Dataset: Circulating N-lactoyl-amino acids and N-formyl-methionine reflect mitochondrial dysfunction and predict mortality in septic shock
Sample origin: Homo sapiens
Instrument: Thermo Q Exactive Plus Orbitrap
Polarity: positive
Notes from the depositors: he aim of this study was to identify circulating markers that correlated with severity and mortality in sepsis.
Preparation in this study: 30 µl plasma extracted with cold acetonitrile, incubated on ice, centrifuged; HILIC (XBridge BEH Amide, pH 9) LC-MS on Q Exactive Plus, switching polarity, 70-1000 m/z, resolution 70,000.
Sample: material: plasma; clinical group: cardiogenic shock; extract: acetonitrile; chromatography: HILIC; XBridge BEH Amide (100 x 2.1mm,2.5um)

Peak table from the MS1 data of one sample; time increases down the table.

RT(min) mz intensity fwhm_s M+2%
5.19 175.985 8.4e3 13 -
5.19 117.074 7.9e3 11 -
5.21 212.936 1.9e4 138 -
5.21 224.881 1.5e4 130 -
5.21 151.097 1.0e4 22 -
5.24 202.068 1.7e4 32 -
5.24 128.960 1.5e4 135 -
5.24 120.081 1.3e4 15 -
5.24 101.061 1.0e4 9 -
5.26 141.102 1.3e4 136 -
5.26 198.087 1.0e4 19 -
5.33 303.087 9.4e3 13 -
5.35 164.082 1.5e4 69 -
5.35 462.877 1.4e4 73 -
5.35 486.838 9.6e3 29 -
5.35 508.846 9.5e3 15 -
5.35 77.070 9.2e3 13 -
5.35 528.849 8.9e3 8 -
5.37 504.888 1.2e4 36 -
5.37 134.073 9.7e3 48 -
5.37 144.085 9.5e3 25 -
5.37 336.153 8.5e3 9 -
5.39 87.045 1.2e4 38 -
5.39 526.883 9.8e3 16 -
5.41 302.940 9.1e3 7 -
5.41 235.129 8.8e3 12 -
5.44 91.050 1.0e4 69 -
5.44 188.909 9.8e3 15 -
5.46 462.903 1.3e4 70 -
5.46 112.062 1.2e4 66 -
5.46 221.090 9.1e3 26 -
5.48 106.086 1.8e4 112 -
5.48 257.099 1.4e4 239 -
5.48 171.101 1.2e4 56 -
5.48 87.045 1.1e4 41 -
5.48 151.097 1.0e4 9 -
5.50 208.133 1.7e4 44 -
5.50 184.108 1.7e4 61 -
5.50 144.077 1.6e4 54 -
5.50 550.966 1.3e4 36 -
5.52 127.075 1.4e4 25 -
5.52 338.163 1.1e4 37 -
5.52 224.128 9.8e3 22 -
5.52 190.957 8.3e3 7 -
5.55 402.098 1.0e4 28 -
5.57 211.108 1.4e4 15 -
5.57 84.064 1.0e4 37 -
5.57 502.960 9.3e3 22 -
5.57 367.991 8.0e3 9 -
5.59 521.036 1.4e4 38 -
5.59 458.971 1.2e4 22 -
5.59 151.087 1.1e4 29 -
5.59 104.107 1.1e4 12 -
5.59 120.966 1.1e4 36 -
5.59 99.044 1.0e4 26 -
5.59 174.112 1.0e4 40 -
5.59 98.975 8.7e3 12 -
5.59 522.951 8.6e3 13 -
5.61 93.065 1.4e4 165 -
5.61 500.971 1.3e4 26 -
5.61 572.948 1.2e4 33 -
5.61 209.053 1.2e4 30 -
5.61 160.072 8.7e3 11 -
5.63 186.058 1.3e4 242 -
5.63 212.975 1.2e4 5 -
5.63 446.135 9.5e3 13 -
5.63 157.086 8.4e3 16 -
5.66 162.112 1.4e4 73 -
5.68 239.014 1.7e4 13 -
5.68 482.958 1.5e4 33 -
5.68 119.060 1.2e4 12 -
5.68 158.118 1.0e4 34 -
5.68 148.982 9.4e3 8 -
5.70 650.130 1.5e4 11 -
5.70 127.075 1.4e4 11 -
5.70 166.086 1.4e4 48 -
5.70 188.128 1.2e4 108 -
5.70 485.990 1.1e4 26 -
5.70 140.071 1.0e4 48 -
5.70 248.095 9.2e3 19 -
5.72 214.954 1.4e4 7 -
5.74 167.081 1.2e4 95 -
5.74 149.071 1.1e4 119 -
5.74 100.059 1.1e4 22 -
5.74 141.055 7.4e3 12 -
5.77 312.155 8.6e3 24 -
5.79 213.011 1.7e4 17 -
5.79 134.081 9.7e3 16 -
5.79 302.974 9.5e3 19 -
5.81 101.061 1.2e4 25 -
5.81 291.087 1.2e4 44 -
5.81 132.077 1.1e4 21 -
5.81 167.107 1.1e4 62 -
5.81 202.886 8.0e3 7 -
5.83 163.098 1.1e4 11 -
5.83 133.982 9.1e3 11 -
5.85 365.105 1.3e4 77 -
5.85 162.998 1.3e4 36 -
5.85 431.164 1.1e4 28 -
5.85 150.091 8.7e3 19 -
